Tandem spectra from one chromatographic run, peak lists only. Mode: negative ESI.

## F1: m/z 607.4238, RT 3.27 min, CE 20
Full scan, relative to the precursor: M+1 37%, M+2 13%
strong (>30%): 110.0298 171.1394 176.8399

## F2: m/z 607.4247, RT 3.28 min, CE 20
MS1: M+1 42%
strong (>30%): 146.1808 233.2788 305.1091 552.6938

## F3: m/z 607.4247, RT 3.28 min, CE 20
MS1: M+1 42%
strong (>30%): 178.8542 220.5744 229.4196

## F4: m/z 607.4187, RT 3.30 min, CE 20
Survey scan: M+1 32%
strong (>30%): 108.3872 154.3895 167.5404 324.7163

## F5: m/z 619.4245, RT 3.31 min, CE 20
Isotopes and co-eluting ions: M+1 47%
strong (>30%): 295.2686

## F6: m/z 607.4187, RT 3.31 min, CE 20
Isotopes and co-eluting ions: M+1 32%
strong (>30%): 290.5347

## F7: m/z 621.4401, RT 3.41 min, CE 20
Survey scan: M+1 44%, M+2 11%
strong (>30%): 134.7664

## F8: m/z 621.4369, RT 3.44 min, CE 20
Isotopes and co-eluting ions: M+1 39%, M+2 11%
strong (>30%): 161.0346

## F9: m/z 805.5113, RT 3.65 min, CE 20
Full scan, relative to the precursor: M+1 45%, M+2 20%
strong (>30%): 263.2057 277.2173
medium (5-30%): 223.0012 241.0085 264.1917 278.2173 341.2318 357.1074 418.0861 744.4641

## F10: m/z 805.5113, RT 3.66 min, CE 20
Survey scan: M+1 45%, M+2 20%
strong (>30%): 263.1997 277.2185 379.1642
medium (5-30%): 164.9017 255.2298 264.1995 427.1264 513.3087 527.1472 730.5544

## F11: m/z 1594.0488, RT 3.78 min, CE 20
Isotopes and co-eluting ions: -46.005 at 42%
strong (>30%): 277.2135 773.5040 819.5273 820.5359
medium (5-30%): 277.1998 439.2620 513.3130 774.5115 819.6050 820.4851

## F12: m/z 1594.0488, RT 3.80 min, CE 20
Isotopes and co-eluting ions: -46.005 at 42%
strong (>30%): 277.2126 277.2284 513.3129 513.7520 773.5299 819.4930 819.5416 820.5267 1244.7848
medium (5-30%): 1549.0577

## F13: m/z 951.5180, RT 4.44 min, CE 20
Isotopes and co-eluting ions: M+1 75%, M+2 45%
strong (>30%): 555.1913 951.5159
medium (5-30%): 540.1693 541.1718 554.1808 556.1907 557.1873 626.2062 627.2126 905.5094

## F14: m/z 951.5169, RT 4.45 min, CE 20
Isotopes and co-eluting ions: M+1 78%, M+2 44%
strong (>30%): 555.1887 951.5156
medium (5-30%): 540.1684 541.1708 554.1837 556.1923 626.2063 627.2064 905.5101 906.5142

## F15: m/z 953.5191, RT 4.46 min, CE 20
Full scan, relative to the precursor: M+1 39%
strong (>30%): 555.1895 556.1930 951.5168 953.5212
medium (5-30%): 540.1674 541.1714 542.1699 554.1812 557.1918 627.2098

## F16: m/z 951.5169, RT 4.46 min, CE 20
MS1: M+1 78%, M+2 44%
strong (>30%): 555.1896 951.5154
medium (5-30%): 540.1678 541.1711 554.1804 556.1926 626.2036 627.2086 905.5095 906.5135

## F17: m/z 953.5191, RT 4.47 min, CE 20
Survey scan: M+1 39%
strong (>30%): 555.1884 556.1913 951.5161 953.5209
medium (5-30%): 540.1669 541.1694 554.1816 557.1921 627.2077 906.5099

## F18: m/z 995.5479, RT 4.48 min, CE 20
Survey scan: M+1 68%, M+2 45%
strong (>30%): 995.5421
medium (5-30%): 583.1828 670.2288
weak (<5%): 554.1799 555.1875 597.1968 599.2054 671.2353 672.2581 949.5431

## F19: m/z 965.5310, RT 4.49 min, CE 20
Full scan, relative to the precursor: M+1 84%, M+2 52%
strong (>30%): 555.1875 965.5392
medium (5-30%): 540.1660 541.1729 542.1644 554.1917 556.1797 570.1499 626.2092 905.5175

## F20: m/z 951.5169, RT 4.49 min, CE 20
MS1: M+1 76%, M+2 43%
strong (>30%): 555.1904 951.5182
medium (5-30%): 540.1681 541.1703 554.1827 556.1916 557.1922 626.2058 627.2122 905.5119

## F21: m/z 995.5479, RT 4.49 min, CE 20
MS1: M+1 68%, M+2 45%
strong (>30%): 995.5433
medium (5-30%): 583.1870 670.2315 671.2416 949.5151 950.5305
weak (<5%): 554.1830 584.1969 601.2150 951.5392

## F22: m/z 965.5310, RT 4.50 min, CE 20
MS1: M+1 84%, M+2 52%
strong (>30%): 965.5285
medium (5-30%): 482.1947 497.1905 540.1627 541.1707 554.1814 555.1960 627.2283 905.4984 906.5604

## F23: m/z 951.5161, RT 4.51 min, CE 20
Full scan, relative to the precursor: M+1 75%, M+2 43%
strong (>30%): 555.1889 951.5156
medium (5-30%): 540.1691 541.1715 554.1847 556.1919 626.2072 627.2068 905.5145 906.5139

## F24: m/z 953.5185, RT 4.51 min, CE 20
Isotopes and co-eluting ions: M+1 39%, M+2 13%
strong (>30%): 555.1904 556.1938 951.5179 953.5231
medium (5-30%): 540.1674 541.1697 554.1815 557.1946 627.2073 906.5161

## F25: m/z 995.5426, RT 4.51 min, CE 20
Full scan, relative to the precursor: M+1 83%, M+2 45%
strong (>30%): 995.5452
medium (5-30%): 583.1859
weak (<5%): 554.1806 555.1570 597.1973 670.2446 671.2389 672.2377 949.5516 950.5255

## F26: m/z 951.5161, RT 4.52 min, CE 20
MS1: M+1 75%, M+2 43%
strong (>30%): 555.1888 951.5164
medium (5-30%): 540.1704 541.1731 554.1845 556.1913 626.2006 627.2088 905.5089 906.5109

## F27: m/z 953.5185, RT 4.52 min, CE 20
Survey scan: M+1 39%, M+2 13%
strong (>30%): 555.1898 556.1932 951.5178 953.5194
medium (5-30%): 540.1667 541.1721 542.1653 554.1844 557.1914 627.2100

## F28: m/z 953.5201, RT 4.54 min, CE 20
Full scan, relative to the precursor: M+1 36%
strong (>30%): 555.1918 556.1960 951.5208 953.5209
medium (5-30%): 540.1613 541.1691 554.1887 557.1872 627.2036 906.5084

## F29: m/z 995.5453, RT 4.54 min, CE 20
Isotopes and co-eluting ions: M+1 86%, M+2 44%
strong (>30%): 995.5461
medium (5-30%): 583.1877 670.2577 671.2353
weak (<5%): 584.1890 597.1854 829.5162 905.5131 951.5624 953.5524

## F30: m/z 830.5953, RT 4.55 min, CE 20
strong (>30%): 279.2398 281.2486 282.2524 770.5759 771.5858
medium (5-30%): 224.0605 280.2321 283.2544 772.5632 830.5941

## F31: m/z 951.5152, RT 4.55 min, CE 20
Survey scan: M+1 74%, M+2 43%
strong (>30%): 555.1875 951.5165
medium (5-30%): 540.1688 541.1688 554.1810 556.1891 557.1960 626.2025 627.2070 906.5105

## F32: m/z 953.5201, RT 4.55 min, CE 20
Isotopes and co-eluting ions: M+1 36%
strong (>30%): 555.1882 556.1978 951.5123 953.5294
medium (5-30%): 540.1641 541.1686 554.1756 557.1891 627.2120 906.5197

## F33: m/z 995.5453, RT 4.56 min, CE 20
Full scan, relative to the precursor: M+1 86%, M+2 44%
strong (>30%): 995.5427
medium (5-30%): 598.1705
weak (<5%): 552.1613 555.1652 568.2046 598.2291 670.3108 907.4849 949.5557 951.5286

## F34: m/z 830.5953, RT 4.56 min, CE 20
strong (>30%): 279.2336 281.2469 770.5667 771.5823 830.5974
medium (5-30%): 280.2345 282.2564 283.2718 506.3286 772.5818

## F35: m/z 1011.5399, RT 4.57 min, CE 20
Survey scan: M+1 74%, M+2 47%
strong (>30%): 599.1799 600.1812 1011.5367
medium (5-30%): 601.1834 878.4880 879.4875
weak (<5%): 615.2114 687.2377 688.2275 880.4790

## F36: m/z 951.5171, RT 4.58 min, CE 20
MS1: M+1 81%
strong (>30%): 555.1906 951.5142
medium (5-30%): 540.1773 541.1906 554.1873 556.1915 626.1863 905.5106 906.5416 907.5119

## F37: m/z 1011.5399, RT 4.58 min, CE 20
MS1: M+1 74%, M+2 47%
strong (>30%): 599.1828 1011.5418
medium (5-30%): 600.1807 601.1871 878.4887 879.4922
weak (<5%): 526.1530 570.1754 616.2228 880.4873

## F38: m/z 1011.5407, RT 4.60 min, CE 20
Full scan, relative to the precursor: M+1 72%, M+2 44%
strong (>30%): 1011.5393
medium (5-30%): 599.1777 600.1857 615.2029 687.2401 878.4932
weak (<5%): 526.1439 601.1962 879.4922 880.4943

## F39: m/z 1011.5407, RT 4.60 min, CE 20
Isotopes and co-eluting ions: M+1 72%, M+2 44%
strong (>30%): 599.1823 1011.5400
medium (5-30%): 600.1843 687.2366 878.4931 879.4967
weak (<5%): 526.1512 601.1655 601.1958 615.2124

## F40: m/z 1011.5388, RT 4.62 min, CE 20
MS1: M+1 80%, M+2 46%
strong (>30%): 599.1832 1011.5361
medium (5-30%): 526.1672 600.1876 601.1878 878.4869
weak (<5%): 569.1743 687.2504 879.4921 880.5024

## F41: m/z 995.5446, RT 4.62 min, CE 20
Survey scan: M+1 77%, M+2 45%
strong (>30%): 995.5392
medium (5-30%): 583.1891 671.2336 672.2473 679.2692 949.5101
weak (<5%): 553.1879 627.2110 950.5776 951.5241

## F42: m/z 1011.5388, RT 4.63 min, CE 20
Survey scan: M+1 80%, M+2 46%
strong (>30%): 1011.5430
medium (5-30%): 599.1772 600.1953 878.5161
weak (<5%): 527.1544 601.2032 615.2192 687.2215 865.4741 879.4853

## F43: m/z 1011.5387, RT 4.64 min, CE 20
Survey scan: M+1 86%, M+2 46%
strong (>30%): 1011.5536
medium (5-30%): 526.1584 527.1613 599.1805 600.1807
weak (<5%): 615.2081 617.2036 643.2155 878.4908 879.4834

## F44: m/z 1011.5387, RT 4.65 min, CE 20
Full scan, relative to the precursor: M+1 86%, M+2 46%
strong (>30%): 1011.5406
medium (5-30%): 599.1821 600.1735 601.1949 688.2419
weak (<5%): 555.2096 586.1653 615.2191 616.1945 879.4934

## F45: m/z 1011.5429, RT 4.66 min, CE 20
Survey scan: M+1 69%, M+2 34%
strong (>30%): 1011.5386
medium (5-30%): 557.2081 586.1826 599.1736 600.1919 615.2143 616.2208 658.1973 686.2253
weak (<5%): 877.4639

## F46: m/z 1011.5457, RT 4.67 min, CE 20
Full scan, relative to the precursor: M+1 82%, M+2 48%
strong (>30%): 586.1778 599.1995 600.1864 601.1948 615.2221 657.1816 876.4731
medium (5-30%): 600.2242 658.2061 878.4967

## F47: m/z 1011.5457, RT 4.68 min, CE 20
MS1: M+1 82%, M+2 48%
strong (>30%): 1011.5366
medium (5-30%): 527.1884 586.1684 599.1663 599.2006 617.2049 657.1884 658.2042
weak (<5%): 615.2072 967.5201

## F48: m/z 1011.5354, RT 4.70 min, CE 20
strong (>30%): 1011.5425
medium (5-30%): 526.1422 599.1860 599.3921 600.1913 615.1940 687.2167
weak (<5%): 586.1848 877.4435 879.4944

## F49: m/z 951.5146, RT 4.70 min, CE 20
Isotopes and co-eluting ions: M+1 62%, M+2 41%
strong (>30%): 555.1906 951.5172
medium (5-30%): 540.1652 541.1516 554.1971 556.1975 557.1736 627.2057 905.5059 906.5139

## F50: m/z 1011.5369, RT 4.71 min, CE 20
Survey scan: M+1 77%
strong (>30%): 1011.5399
medium (5-30%): 586.1669 586.2704 599.1205 599.1814 600.1848 601.1800 615.2263 657.1863 688.2465

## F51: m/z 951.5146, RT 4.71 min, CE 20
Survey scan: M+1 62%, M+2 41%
strong (>30%): 555.1899 951.5170
medium (5-30%): 540.1703 541.1714 554.1829 556.1923 557.2018 626.2008 627.2109 905.5061

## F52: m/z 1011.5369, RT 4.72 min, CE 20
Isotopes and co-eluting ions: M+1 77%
strong (>30%): 1011.5419
medium (5-30%): 599.1826 615.2173
weak (<5%): 526.1472 554.1147 600.1793 657.1728 658.1882 714.9709 878.4778

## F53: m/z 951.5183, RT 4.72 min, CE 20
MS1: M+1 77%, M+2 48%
strong (>30%): 555.1901 951.5148
medium (5-30%): 540.1709 541.1683 554.1852 556.1927 557.1965 627.2027 905.5179 906.5150

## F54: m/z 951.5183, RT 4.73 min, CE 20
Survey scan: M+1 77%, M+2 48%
strong (>30%): 555.1923 951.5184
medium (5-30%): 540.1669 541.1720 554.1832 556.1949 557.1953 626.2071 627.2075 905.5121

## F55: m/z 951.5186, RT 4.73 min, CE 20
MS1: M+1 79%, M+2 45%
strong (>30%): 555.1917 951.5178
medium (5-30%): 540.1644 541.1705 554.1866 556.1915 557.1884 626.2051 627.2184 905.5047

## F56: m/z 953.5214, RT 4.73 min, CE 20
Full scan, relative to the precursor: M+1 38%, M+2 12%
strong (>30%): 555.1913 556.1938 951.5157 953.5200
medium (5-30%): 540.1696 541.1699 542.1671 554.1850 557.1957 906.5119

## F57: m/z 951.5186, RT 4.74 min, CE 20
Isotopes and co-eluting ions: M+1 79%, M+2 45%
strong (>30%): 555.1890 951.5165
medium (5-30%): 540.1670 541.1748 542.1709 554.1819 556.1879 557.1937 626.2013 627.2097

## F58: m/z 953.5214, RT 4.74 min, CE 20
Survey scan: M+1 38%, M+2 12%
strong (>30%): 555.1900 556.1873 557.1882 951.5175 953.5201
medium (5-30%): 540.1608 541.1690 554.1669 554.1927 907.5304

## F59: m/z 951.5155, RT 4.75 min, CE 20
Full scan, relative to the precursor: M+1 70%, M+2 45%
strong (>30%): 555.1880 951.5163
medium (5-30%): 540.1687 541.1668 554.1772 556.1897 557.1876 627.2089 628.2259 905.5117

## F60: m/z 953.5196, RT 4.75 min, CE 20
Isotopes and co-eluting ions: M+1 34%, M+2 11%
strong (>30%): 555.1871 556.1928 951.5190 953.5184
medium (5-30%): 540.1650 541.1758 554.1814 557.1938 628.2041 906.5110

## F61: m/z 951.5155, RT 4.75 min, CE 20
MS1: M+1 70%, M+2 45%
strong (>30%): 555.1895 951.5170
medium (5-30%): 540.1679 541.1711 554.1850 556.1967 557.1894 626.1978 627.2072 905.5019

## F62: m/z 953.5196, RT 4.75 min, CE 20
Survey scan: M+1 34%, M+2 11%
strong (>30%): 555.1884 556.1929 557.1895 951.5123 953.5198
medium (5-30%): 540.1699 541.1696 542.1664 554.1765 627.2097

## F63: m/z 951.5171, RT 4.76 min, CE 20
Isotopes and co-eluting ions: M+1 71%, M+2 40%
strong (>30%): 555.1898 951.5138
medium (5-30%): 540.1637 541.1724 554.1854 556.1964 557.1835 626.2007 627.2118 905.5151

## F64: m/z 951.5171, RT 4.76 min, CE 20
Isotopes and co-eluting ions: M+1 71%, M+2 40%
strong (>30%): 555.1908 951.5170
medium (5-30%): 540.1687 541.1730 554.1854 556.1950 557.1927 626.1916 627.2135 905.5078

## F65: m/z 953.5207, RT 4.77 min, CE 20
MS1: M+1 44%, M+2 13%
strong (>30%): 555.1915 556.1892 951.5093 953.5204
medium (5-30%): 540.1677 541.1863 554.1786 557.1920 627.2054 628.2182

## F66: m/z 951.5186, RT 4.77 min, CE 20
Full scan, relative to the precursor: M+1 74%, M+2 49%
strong (>30%): 555.1859 951.5111
medium (5-30%): 540.1649 541.1664 554.1840 556.1874 557.1891 626.2063 627.2064 905.5131

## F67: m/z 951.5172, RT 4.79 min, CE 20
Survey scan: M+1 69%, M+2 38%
strong (>30%): 555.1891 951.5141
medium (5-30%): 540.1318 540.1649 541.1671 554.1852 556.1921 557.1933 627.2061 905.5134

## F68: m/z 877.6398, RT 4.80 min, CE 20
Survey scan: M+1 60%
strong (>30%): 877.6387
medium (5-30%): 458.2599 470.2851 815.6408
weak (<5%): 814.6740

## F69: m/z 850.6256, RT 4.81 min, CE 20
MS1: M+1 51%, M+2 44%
strong (>30%): 410.3607 814.6432 815.6370 850.6165
medium (5-30%): 101.0250 179.0586 411.3613 634.6803 652.5861 814.9233

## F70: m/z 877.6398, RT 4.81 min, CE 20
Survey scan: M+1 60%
strong (>30%): 877.6398
medium (5-30%): 636.5933 814.6458 815.5644
weak (<5%): 274.7946 653.6085

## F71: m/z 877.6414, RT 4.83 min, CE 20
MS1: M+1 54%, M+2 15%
strong (>30%): 877.6491
medium (5-30%): 149.0487 310.3083 468.4313 814.6670 818.6645
weak (<5%): 410.3577 723.3041

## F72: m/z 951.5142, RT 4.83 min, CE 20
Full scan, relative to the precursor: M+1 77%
strong (>30%): 555.1843 951.5142
medium (5-30%): 540.1755 541.1714 542.1650 551.1788 554.1877 556.1944 626.2086 905.5121

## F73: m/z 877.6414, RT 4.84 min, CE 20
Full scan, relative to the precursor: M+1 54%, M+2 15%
strong (>30%): 877.6422
medium (5-30%): 114.0287 178.8458 410.3695 814.6598
weak (<5%): 746.5283

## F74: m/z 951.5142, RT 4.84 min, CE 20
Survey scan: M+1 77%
strong (>30%): 951.5188
medium (5-30%): 540.1703 541.1860 554.1891 555.1905 556.1803 557.1982 626.2065 905.5161 907.4996

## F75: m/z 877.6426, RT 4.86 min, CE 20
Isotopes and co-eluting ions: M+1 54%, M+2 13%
strong (>30%): 877.6451
medium (5-30%): 194.7788 436.3605 439.2379 769.5369 775.5547 840.6689
weak (<5%): 815.6827

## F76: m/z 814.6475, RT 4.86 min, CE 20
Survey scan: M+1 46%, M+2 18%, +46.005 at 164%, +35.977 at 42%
strong (>30%): 101.0231 410.3659 814.6534
medium (5-30%): 119.0355 143.0370 179.0565 309.3184 411.3546 411.3753 652.5804

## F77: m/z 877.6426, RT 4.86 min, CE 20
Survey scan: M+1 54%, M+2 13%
strong (>30%): 877.6356
medium (5-30%): 592.3956 840.6688
weak (<5%): 225.0083 506.1407 805.2944 815.6120 874.5670

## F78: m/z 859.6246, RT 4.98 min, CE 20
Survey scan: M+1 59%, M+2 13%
strong (>30%): 798.6119 859.6287
medium (5-30%): 121.0554 277.2097 277.2353 282.2519 309.2804 738.5019 797.5689 799.2905

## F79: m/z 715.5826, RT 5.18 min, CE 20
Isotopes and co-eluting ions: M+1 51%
strong (>30%): 128.5797 275.7512 282.2447 669.4420

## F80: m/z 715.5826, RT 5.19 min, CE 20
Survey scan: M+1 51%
strong (>30%): 222.8050 713.4803

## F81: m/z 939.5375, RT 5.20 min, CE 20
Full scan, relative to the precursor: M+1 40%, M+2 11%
strong (>30%): 541.2094 542.2143 937.5392 939.5399
medium (5-30%): 526.1878 527.1909 528.1865 543.2167 613.2233 892.5373

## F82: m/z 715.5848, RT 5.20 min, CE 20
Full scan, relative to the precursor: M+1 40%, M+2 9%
strong (>30%): 256.2432 321.7357

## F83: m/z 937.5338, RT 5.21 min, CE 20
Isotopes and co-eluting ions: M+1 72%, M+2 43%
strong (>30%): 541.2114 937.5349
medium (5-30%): 526.1891 527.1885 540.2065 542.2139 612.2258 613.2312 891.5299 892.5331

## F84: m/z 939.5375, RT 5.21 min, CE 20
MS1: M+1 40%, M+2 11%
strong (>30%): 541.2095 542.2158 937.5351 939.5372
medium (5-30%): 526.1828 527.1895 528.1900 540.2023 543.2137 892.5353

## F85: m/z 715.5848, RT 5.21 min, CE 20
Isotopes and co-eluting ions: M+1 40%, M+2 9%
strong (>30%): 446.2834 609.4915

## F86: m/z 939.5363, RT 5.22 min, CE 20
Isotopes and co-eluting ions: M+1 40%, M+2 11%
strong (>30%): 541.2106 542.2133 937.5355 939.5370
medium (5-30%): 526.1901 527.1911 540.2045 543.2127 613.2288 892.5333

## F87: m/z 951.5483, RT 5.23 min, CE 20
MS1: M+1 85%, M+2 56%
strong (>30%): 951.5527
medium (5-30%): 526.1870 527.1843 540.2071 541.2101 542.2174 612.2201 891.5120 893.5151
weak (<5%): 543.2145

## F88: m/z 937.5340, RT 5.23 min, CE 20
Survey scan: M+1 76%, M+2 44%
strong (>30%): 937.5347
medium (5-30%): 526.1879 527.1921 540.2040 541.2110 542.2130 543.2118 613.2321 891.5305 892.5367

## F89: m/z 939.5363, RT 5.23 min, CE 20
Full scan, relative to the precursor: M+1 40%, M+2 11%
strong (>30%): 541.2106 937.5359 939.5366
medium (5-30%): 526.1871 527.1893 542.2131 543.2129 613.2270 892.5307 893.5327

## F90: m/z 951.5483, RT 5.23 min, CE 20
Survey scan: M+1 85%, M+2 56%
strong (>30%): 541.2166 951.5521
medium (5-30%): 468.1931 526.1990 527.1913 540.1988 542.2062 556.1884 613.2170
weak (<5%): 612.1994

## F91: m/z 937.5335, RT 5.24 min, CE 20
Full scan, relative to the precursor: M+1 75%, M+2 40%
strong (>30%): 541.2104 937.5341
medium (5-30%): 526.1881 527.1926 540.2046 542.2128 543.2129 612.2228 891.5264 892.5314

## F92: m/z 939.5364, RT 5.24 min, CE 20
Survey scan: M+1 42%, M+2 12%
strong (>30%): 541.2092 937.5354 939.5382
medium (5-30%): 526.1894 527.1923 528.1893 540.2038 542.2130 543.2111 892.5302

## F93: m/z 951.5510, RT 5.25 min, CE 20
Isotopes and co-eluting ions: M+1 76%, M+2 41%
strong (>30%): 951.5383
medium (5-30%): 526.1889 527.1909 540.1915 541.2152 542.2178 612.2231 892.5503 892.6468
weak (<5%): 613.2379

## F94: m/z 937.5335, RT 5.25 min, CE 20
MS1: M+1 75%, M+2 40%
strong (>30%): 541.2119 937.5349
medium (5-30%): 526.1873 527.1885 540.2027 542.2130 543.2112 612.2238 891.5270 892.5308

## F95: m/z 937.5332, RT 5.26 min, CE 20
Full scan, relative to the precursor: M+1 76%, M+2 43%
strong (>30%): 937.5331
medium (5-30%): 526.1868 527.1882 540.2025 541.2114 542.2108 543.2108 612.2252 891.5281 892.5377

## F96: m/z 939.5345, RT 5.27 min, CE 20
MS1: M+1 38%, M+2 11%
strong (>30%): 541.2088 542.2130 937.5325 939.5336
medium (5-30%): 526.1866 527.1901 540.2031 543.2120 892.5301 893.5300

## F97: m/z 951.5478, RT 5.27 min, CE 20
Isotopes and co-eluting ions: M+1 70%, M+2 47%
strong (>30%): 951.5466
medium (5-30%): 526.1962 527.6989 540.1983 541.2106 542.2042 613.2144 891.5198
weak (<5%): 527.1854 892.5485

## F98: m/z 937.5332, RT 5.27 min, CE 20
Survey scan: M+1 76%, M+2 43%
strong (>30%): 541.2098 937.5309
medium (5-30%): 526.1871 527.1915 540.2054 542.2122 613.2269 891.5259 892.5302
weak (<5%): 612.2223

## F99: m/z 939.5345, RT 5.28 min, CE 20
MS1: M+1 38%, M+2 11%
strong (>30%): 541.2091 542.2140 937.5338 939.5372
medium (5-30%): 526.1882 527.1891 540.2032 543.2107 892.5341 893.5315

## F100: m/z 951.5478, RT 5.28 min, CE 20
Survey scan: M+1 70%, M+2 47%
strong (>30%): 526.1933 541.2159 951.5529
medium (5-30%): 468.1860 540.1969 542.2112 543.2198 595.2244 613.2396 891.5426

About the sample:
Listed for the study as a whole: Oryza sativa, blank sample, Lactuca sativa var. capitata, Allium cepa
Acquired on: Waters Xevo G2 Q-Tof
Run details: growth med: soil (promix and vermiculite); tissue: leaf, stem; organism: Sesamum indicum
Data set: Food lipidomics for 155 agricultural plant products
